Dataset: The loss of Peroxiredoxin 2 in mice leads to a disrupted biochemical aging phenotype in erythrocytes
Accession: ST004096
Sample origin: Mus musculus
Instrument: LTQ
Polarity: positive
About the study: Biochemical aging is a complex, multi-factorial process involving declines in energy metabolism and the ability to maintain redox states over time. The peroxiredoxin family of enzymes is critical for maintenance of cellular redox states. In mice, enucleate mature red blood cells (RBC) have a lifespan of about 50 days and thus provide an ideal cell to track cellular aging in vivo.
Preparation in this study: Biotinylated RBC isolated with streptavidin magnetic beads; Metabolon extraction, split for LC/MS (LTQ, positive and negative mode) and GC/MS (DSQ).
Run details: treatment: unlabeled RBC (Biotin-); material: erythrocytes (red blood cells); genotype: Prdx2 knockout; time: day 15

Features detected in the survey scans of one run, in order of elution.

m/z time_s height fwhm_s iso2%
790.5 364 1.1e4 2 -
467.2 364 1.0e4 8 -
656.7 364 1.0e4 3 -
313.4 364 1.0e4 3 -
635.4 364 1.0e4 3 -
740.8 364 9.5e3 5 -
305.2 364 9.2e3 2 -
835.4 364 3.4e4 5 -
662.0 364 3.3e4 4 -
329.2 364 2.3e4 4 -
328.2 364 2.1e4 2 -
316.1 364 1.8e4 6 -
886.5 364 1.8e4 4 -
403.3 364 1.4e4 4 -
906.7 364 1.3e4 4 -
634.7 364 1.2e4 4 -
903.5 364 1.2e4 6 -
281.2 364 1.2e4 5 -
532.1 364 9.6e3 2 -
280.1 364 3.6e4 22 -
701.4 364 3.4e4 5 -
213.0 364 3.1e4 28 -
393.2 364 2.0e4 20 -
969.2 364 1.6e4 6 -
451.1 364 1.5e4 7 -
416.4 364 1.4e4 3 -
933.7 364 1.3e4 3 -
386.3 364 1.2e4 4 -
459.4 364 1.2e4 8 -
319.3 364 1.1e4 4 -
879.7 364 1.1e4 2 -
360.3 365 4.6e4 11 -
148.3 365 3.3e4 4 -
215.1 365 2.4e4 30 -
833.1 365 2.3e4 2 -
798.7 365 2.0e4 6 -
346.1 365 1.8e4 7 -
843.6 365 1.8e4 7 -
519.7 365 1.8e4 3 -
818.8 365 1.7e4 2 -
239.2 365 1.7e4 4 -
423.2 365 1.4e4 4 -
335.4 365 1.1e4 4 -
138.2 365 1.0e4 4 -
986.6 365 1.0e4 4 -
942.7 365 9.1e3 4 -
800.7 365 3.6e4 2 -
490.2 365 3.4e4 6 -
824.8 365 3.1e4 2 -
858.9 365 2.1e4 7 -
876.5 365 2.1e4 8 -
157.2 365 2.1e4 6 -
262.1 365 1.8e4 4 -
343.1 365 1.8e4 3 -
250.1 365 1.8e4 10 -
372.3 365 1.5e4 9 -
378.3 365 1.4e4 5 -
871.5 365 1.2e4 5 -
428.0 365 1.2e4 4 -
546.1 365 1.1e4 3 -
341.3 365 1.0e4 4 -
243.3 365 9.8e3 6 -
200.1 365 6.8e4 8 -
877.5 365 2.8e4 4 -
774.4 365 2.1e4 6 -
902.5 365 1.9e4 4 -
524.0 365 1.8e4 2 -
389.2 365 1.8e4 5 -
438.3 365 1.5e4 6 -
465.9 365 1.4e4 4 -
242.1 365 1.2e4 11 -
424.3 365 1.2e4 4 -
857.7 365 1.2e4 6 -
460.0 365 1.2e4 6 -
704.3 365 1.1e4 2 -
342.2 365 1.1e4 5 -
536.3 365 1.0e4 5 -
410.1 366 6.3e4 3 -
608.2 366 6.1e4 4 -
434.5 366 4.0e4 3 -
720.6 366 3.1e4 5 -
874.4 366 3.1e4 4 -
406.2 366 3.0e4 4 -
583.2 366 2.4e4 4 -
498.2 366 2.3e4 6 -
432.3 366 2.2e4 6 -
556.2 366 1.5e4 12 -
472.3 366 1.5e4 6 -
249.1 366 1.4e4 4 -
118.1 366 1.3e4 3 -
463.3 366 1.3e4 7 -
529.3 366 1.1e4 4 -
650.2 366 6.5e4 4 30
646.8 366 3.6e4 3 -
308.1 366 3.5e4 3 -
433.3 366 2.8e4 2 -
582.2 366 2.8e4 6 -
416.2 366 2.4e4 3 -
445.2 366 2.2e4 4 -
367.3 366 2.1e4 5 -
681.0 366 2.1e4 3 -
496.1 366 2.1e4 5 -
259.1 366 2.0e4 2 -
726.2 366 1.9e4 3 -
398.5 366 1.8e4 3 -
849.3 366 1.6e4 7 -
548.0 366 1.6e4 3 -
238.1 366 1.6e4 3 -
292.2 366 1.5e4 6 -
702.6 366 1.5e4 4 -
154.4 366 1.4e4 6 -
252.2 366 1.3e4 6 -
429.3 366 1.3e4 8 -
692.2 366 1.3e4 2 -
664.4 366 1.2e4 4 -
749.7 366 9.6e3 3 -
711.9 366 9.2e3 2 -
647.1 367 5.4e4 4 -
436.1 367 4.4e4 4 -
302.2 367 4.2e4 2 -
730.5 367 3.3e4 3 -
404.9 367 3.0e4 4 -
240.1 367 2.8e4 16 -
852.7 367 2.7e4 2 -
365.6 367 2.6e4 3 -
313.1 367 2.4e4 10 -
425.6 367 2.3e4 4 -
847.6 367 2.0e4 3 -
844.7 367 1.9e4 4 -
415.3 367 1.8e4 5 -
912.0 367 1.7e4 2 -
902.0 367 1.6e4 8 -
276.1 367 1.6e4 4 -
379.4 367 1.5e4 6 -
919.4 367 1.4e4 8 -
310.3 367 1.3e4 10 -
861.5 367 9.7e3 3 -
566.2 367 9.3e3 3 -
613.3 367 9.0e3 4 -
329.9 367 5.9e4 17 -
332.8 367 3.6e4 6 -
383.4 367 3.4e4 9 -
503.2 367 2.8e4 3 -
703.6 367 2.8e4 4 -
449.5 367 2.6e4 8 -
268.2 367 2.5e4 5 -
721.6 367 2.2e4 7 -
220.1 367 2.1e4 7 -
334.9 367 2.1e4 6 -
294.0 367 2.1e4 4 -
470.2 367 2.0e4 4 -
850.7 367 1.9e4 5 -
480.1 367 1.9e4 4 -
840.2 367 1.8e4 4 -
497.3 367 1.8e4 2 -
340.4 367 1.5e4 4 -
900.4 367 1.5e4 2 -
527.1 367 1.2e4 3 -
457.2 367 1.1e4 5 -
697.0 367 9.4e3 4 -
746.5 368 5.5e4 4 -
681.5 368 4.8e4 3 -
356.3 368 4.4e4 16 -
362.1 368 3.5e4 15 -
191.1 368 3.2e4 15 -
660.1 368 2.9e4 2 -
617.9 368 2.5e4 2 -
301.1 368 2.2e4 9 -
236.1 368 2.1e4 4 -
315.1 368 2.1e4 8 -
290.1 368 2.1e4 6 -
646.2 368 1.9e4 4 -
903.0 368 1.9e4 4 -
491.2 368 1.8e4 5 -
400.5 368 1.7e4 5 -
241.2 368 1.6e4 7 -
502.3 368 1.6e4 2 -
819.3 368 1.6e4 2 -
473.2 368 1.3e4 4 -
500.4 368 1.3e4 3 -
374.2 368 1.1e4 8 -
370.3 368 1.0e4 7 -
710.9 368 9.5e3 3 -
116.2 368 9.5e3 7 -
540.5 368 9.2e3 3 -
789.3 368 5.3e4 3 -
323.0 368 3.5e4 4 -
659.5 368 3.3e4 3 -
332.0 368 3.1e4 9 -
860.0 368 2.3e4 6 -
832.5 368 2.1e4 7 -
385.3 368 1.9e4 8 -
848.0 368 1.8e4 9 -
971.5 368 1.5e4 3 -
459.1 368 1.4e4 5 -
850.3 368 1.4e4 4 -
866.3 368 1.3e4 2 -
495.2 368 1.3e4 8 -
291.2 368 1.3e4 4 -
350.3 368 1.1e4 3 -
533.3 368 9.4e3 4 -
326.7 368 6.8e4 8 -
377.3 368 2.2e4 8 -
916.3 368 1.8e4 4 -
586.3 368 1.7e4 4 -
446.3 368 1.7e4 5 -
352.3 368 1.0e4 6 -
512.2 368 9.9e3 8 -
637.7 369 5.5e4 3 -
323.6 369 3.7e4 3 -
226.2 369 2.4e4 2 -
542.3 369 1.8e4 11 -
452.2 369 1.7e4 8 -
485.2 369 1.6e4 8 -
888.2 369 1.6e4 7 -
912.5 369 1.4e4 2 -
499.2 369 1.4e4 6 -
460.8 369 1.3e4 4 -
253.5 369 1.1e4 2 -
266.2 369 9.7e3 4 -
224.0 369 6.4e4 28 -
336.7 369 3.5e4 8 -
893.5 369 3.1e4 7 -
489.1 369 2.6e4 3 -
431.3 369 2.3e4 8 -
841.3 369 2.2e4 4 -
262.1 369 2.0e4 5 -
248.1 369 1.8e4 7 -
836.9 369 1.7e4 4 -
713.7 369 1.7e4 2 -
843.3 369 1.7e4 1 -
937.4 369 1.5e4 4 -
444.3 369 1.4e4 10 -
862.4 369 1.2e4 5 -
933.3 369 9.8e3 2 -
817.5 369 3.2e4 4 -
409.6 369 2.9e4 5 -
701.1 369 2.4e4 4 -
574.4 369 2.1e4 4 -
744.4 369 1.4e4 7 -
347.3 369 1.4e4 6 -
855.0 369 1.3e4 2 -
358.1 369 1.1e4 4 -
179.1 370 5.1e4 15 -
787.6 370 4.3e4 7 -
312.4 370 3.2e4 3 -
406.0 370 1.9e4 3 -
388.3 370 1.8e4 8 -
293.3 370 1.8e4 5 -
404.6 370 1.7e4 12 -
334.7 370 1.5e4 11 -
378.6 370 1.4e4 3 -
892.4 370 4.1e4 8 -
549.2 370 3.0e4 4 -
740.5 370 2.6e4 1 -
267.1 370 2.0e4 5 -
858.4 370 1.8e4 5 -
883.2 370 1.3e4 8 -
509.7 370 1.1e4 4 -
681.2 370 1.1e4 4 -
302.6 371 6.3e4 9 -
894.4 371 3.2e4 8 -
410.7 371 3.1e4 6 -
402.4 371 2.9e4 11 -
881.8 371 2.5e4 5 -
320.2 371 2.4e4 9 -
897.4 371 2.1e4 3 -
572.3 371 2.0e4 3 -
871.9 371 1.8e4 4 -
960.5 371 1.2e4 4 -
537.2 371 9.4e3 4 -
549.6 371 4.8e4 3 -
895.4 371 3.4e4 4 -
189.0 371 2.5e4 20 -
842.1 371 2.4e4 4 -
840.9 371 2.2e4 2 -
757.4 371 2.0e4 5 -
874.0 371 1.8e4 2 -
319.5 371 1.5e4 3 -
487.8 371 1.0e4 4 -
772.5 372 6.2e4 5 23
527.4 372 4.7e4 3 -
724.3 372 4.3e4 5 22
304.8 372 4.2e4 7 -
886.2 372 2.9e4 3 -
403.4 372 2.3e4 2 -
336.0 372 1.7e4 6 -
357.2 372 1.5e4 7 -
415.4 372 1.5e4 5 -
899.4 372 1.5e4 5 -
557.1 372 1.3e4 2 -
583.1 372 1.2e4 2 -
569.8 372 1.2e4 7 -
338.3 372 5.0e4 2 -
868.5 372 3.7e4 6 -
505.4 372 3.2e4 3 -
422.2 372 3.1e4 7 -
630.1 372 2.7e4 2 -
313.1 372 2.2e4 6 -
348.1 372 1.7e4 3 -
533.5 372 1.5e4 4 -
794.6 372 1.4e4 10 -
731.0 372 1.3e4 4 -
623.8 372 1.2e4 4 -
723.2 372 1.2e4 4 -
538.3 372 9.7e3 3 -
352.8 372 9.3e3 5 -
689.4 372 5.8e4 4 -
756.4 372 4.6e4 5 -
306.0 372 3.6e4 4 -
322.7 372 3.5e4 6 -
406.6 372 2.5e4 10 -
364.2 372 2.4e4 2 -
400.3 372 1.9e4 2 -
266.1 372 1.6e4 2 -
882.5 372 1.6e4 4 -
507.4 372 1.5e4 5 -
862.2 372 1.5e4 5 -
475.4 372 1.5e4 5 -
532.8 372 1.3e4 3 -
550.4 372 1.3e4 7 -
455.7 372 1.2e4 2 -
704.8 372 1.1e4 6 -
547.5 372 9.4e3 5 -
192.0 373 4.0e4 19 -
411.2 373 3.8e4 5 -
298.1 373 2.8e4 4 -
812.5 373 2.7e4 4 -
227.0 373 2.3e4 29 -
447.2 373 2.0e4 7 -
544.3 373 1.8e4 2 -
341.1 373 1.8e4 11 -
488.7 373 1.7e4 4 -
846.2 373 1.6e4 4 -
131.2 373 1.0e4 4 -
796.5 373 6.8e4 5 -
328.2 373 4.5e4 4 -
382.2 373 4.4e4 7 -
818.5 373 3.5e4 4 -
847.0 373 2.3e4 2 -
361.3 373 2.1e4 8 -
884.2 373 2.1e4 4 -
489.9 373 2.0e4 4 -
428.1 373 1.9e4 6 -
526.2 373 1.6e4 5 -
458.0 373 1.5e4 4 -
848.6 373 1.4e4 7 -
734.0 373 1.4e4 4 -
499.5 373 1.3e4 3 -
692.3 373 1.2e4 5 -
223.1 373 5.4e4 21 -
904.6 373 2.0e4 4 -
541.9 373 2.0e4 3 -
316.8 373 1.8e4 4 -
476.8 373 1.6e4 4 -
649.0 373 1.2e4 2 -
844.0 373 1.2e4 6 -
722.2 373 1.1e4 7 -
525.1 373 9.8e3 5 -
621.0 373 9.0e3 4 -
423.1 374 6.4e4 4 -
194.2 374 5.4e4 10 -
450.1 374 3.4e4 7 -
896.4 374 3.3e4 8 -
368.3 374 2.8e4 5 -
719.9 374 2.4e4 3 -
483.2 374 2.0e4 5 -
376.2 374 1.8e4 4 -
439.2 374 1.6e4 4 -
652.4 374 1.6e4 4 -
741.5 374 1.5e4 6 -
379.4 374 1.5e4 7 -
380.3 374 1.3e4 8 -
866.8 374 1.2e4 4 -
370.3 374 1.0e4 2 -
640.0 374 9.1e3 4 -
307.0 374 6.6e4 16 -
468.1 374 3.0e4 5 -
827.5 374 2.7e4 10 -
813.4 374 2.6e4 3 -
417.0 374 2.5e4 3 -
651.3 374 2.4e4 4 -
782.5 374 2.3e4 2 -
517.0 374 2.1e4 2 -
456.2 374 2.1e4 7 -
317.2 374 1.8e4 13 -
738.5 374 1.6e4 4 -
443.5 374 1.6e4 3 -
497.5 374 1.5e4 4 -
839.2 374 1.4e4 3 -
430.2 374 1.3e4 8 -
703.3 374 1.1e4 4 -
628.8 374 1.1e4 4 -
610.7 374 1.1e4 4 -
482.3 374 9.4e3 5 -
860.1 375 5.6e4 4 -
859.1 375 5.5e4 3 -
408.3 375 4.1e4 6 -
477.4 375 3.9e4 2 -
850.4 375 3.3e4 3 -
